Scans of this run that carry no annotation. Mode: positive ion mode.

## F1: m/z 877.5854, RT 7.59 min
**STRONG (>20%)** 877.5803
**WEAK (<20%)** 859.5483; 505.2483; 875.5740; 559.3778; 349.1802; 283.2619; 385.2519; 197.1151; 239.1986; 510.3684; 595.3228; 211.1089; 239.1188; 229.1458; 381.1578; 383.1219; 383.2542; 441.2801; 605.3457; 283.2051; 311.2345; 790.5450; 228.2057; 874.6754; 161.0557; 175.0979; 253.2032; 308.1980; 163.0766; 310.2824; 493.2632; 571.8561; 687.4204; 759.3327; 126.0464

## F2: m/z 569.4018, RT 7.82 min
**STRONG (>20%)** 569.3983
**WEAK (<20%)** 339.2915; 287.1505; 227.1962; 135.1226; 223.1289; 567.3509; 263.0546; 482.4216; 281.0417; 553.3979; 111.0437; 171.1073; 228.1768; 172.1451; 248.2534; 267.1348; 381.2670; 341.3186; 566.3571; 283.1533; 383.3215; 439.2467; 149.0978; 195.1291; 397.2647; 567.2529; 128.0754; 225.1215; 284.2478; 191.1101; 566.5350; 120.9658; 217.0405; 340.1349; 267.8629

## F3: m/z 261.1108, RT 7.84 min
**STRONG (>20%)** 261.1080; 261.0699
**WEAK (<20%)** 261.0288; 260.2032; 260.0928

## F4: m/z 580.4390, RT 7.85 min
**STRONG (>20%)** 171.1379; 580.4398; 199.1685
**WEAK (<20%)** 200.1766; 339.2914; 340.2850; 172.1390; 200.1552; 283.2649; 563.3978; 377.1362; 301.7104; 227.1974; 255.2258; 294.1331; 163.0732; 127.1158; 277.0706; 283.1407; 535.3586; 560.4389; 339.2501; 175.1417; 359.2394; 199.0946; 493.3819; 193.1103; 268.1688; 266.2555; 298.2126; 375.1600; 173.1477; 171.0661; 279.1909; 171.0359; 171.0847

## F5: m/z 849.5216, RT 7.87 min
**STRONG (>20%)** 379.2967; 808.0122; 807.9808; 847.5583; 846.5556; 98.9831; 283.2619; 255.2369; 134.0846; 227.2013
**WEAK (<20%)** 675.9685; 172.1300; 563.9714; 451.9624; 807.9034; 676.9517; 505.3482; 539.2432; 473.2343; 168.0950; 177.1054; 847.3945; 455.2910; 486.2594; 171.1358; 762.5018; 747.8044; 161.0973; 171.1008; 251.1190; 351.2972; 394.1913; 798.5780; 217.1886; 543.9013; 809.0195

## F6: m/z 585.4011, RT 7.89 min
**STRONG (>20%)** 191.0008; 582.4406; 233.0640; 574.8608; 168.1065; 311.0767; 513.3112; 583.3854; 583.4304; 175.1056; 165.1355; 295.1546; 283.2504; 207.0550; 256.2320; 303.1039; 303.0467; 245.1287; 227.1106; 282.2735; 184.0768; 331.1589; 237.0007; 405.2734; 425.3181; 566.3998; 239.1458; 246.1046; 117.0905; 131.0654; 221.1323; 255.0091; 513.3556; 241.0465; 327.1512; 355.1282

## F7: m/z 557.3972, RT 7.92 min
**STRONG (>20%)** 557.4006
**WEAK (<20%)** 255.2126; 501.1800; 126.0823; 555.4301; 191.1893; 215.1199; 255.2365; 285.0520; 425.1518; 267.2520; 227.1958; 554.4736; 537.1981; 541.3107; 480.3251; 481.2975; 314.1279; 521.4117; 257.9295; 425.2464; 219.1345; 228.2466; 301.1440; 397.2896; 480.2661; 227.1327; 552.6415

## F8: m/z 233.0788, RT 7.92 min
**STRONG (>20%)** 233.0784
**WEAK (<20%)** 126.0325

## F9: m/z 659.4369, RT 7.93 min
**STRONG (>20%)** 659.4290; 657.4453; 657.3964
**WEAK (<20%)** 657.4765; 117.0891; 312.0747; 233.1774; 359.1304; 175.0954; 403.1968; 656.4766; 133.0895; 353.2634; 171.1386; 473.2608; 175.1355; 215.1600; 227.1970; 133.1005; 452.2345; 223.0969; 393.2084; 447.1590; 150.0993; 226.1358; 439.2094; 469.3351; 643.4219; 255.1215; 255.2208; 611.3894; 407.2893; 363.1459; 654.8328; 209.1222; 341.9228

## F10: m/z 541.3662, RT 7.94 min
**STRONG (>20%)** 541.3681
**WEAK (<20%)** 257.0947; 469.3553; 256.2300; 123.1002; 172.1380; 455.3323; 284.2752; 259.0800; 189.1118; 451.2727; 103.0678; 470.3157; 538.3792; 539.8575; 536.2787; 469.3169; 539.3226; 518.1935; 292.2886; 225.2230; 539.3773; 458.3814; 469.1529; 423.2838; 470.2957; 147.0171; 262.8838; 521.3760; 305.3029; 538.8759

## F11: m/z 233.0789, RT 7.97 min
**STRONG (>20%)** 233.0769
**WEAK (<20%)** 87.0418; 199.9259

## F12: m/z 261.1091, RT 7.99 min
**STRONG (>20%)** 261.1062
**WEAK (<20%)** 105.0732

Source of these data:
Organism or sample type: Homo sapiens
Acquired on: maXis
Preparation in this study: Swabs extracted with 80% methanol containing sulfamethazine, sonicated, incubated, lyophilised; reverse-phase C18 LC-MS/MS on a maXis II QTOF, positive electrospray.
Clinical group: deceased
Treatment: decomposition of donor body outdoors
Extract: 80% methanol
Method: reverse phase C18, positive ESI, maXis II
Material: skin swab
Project: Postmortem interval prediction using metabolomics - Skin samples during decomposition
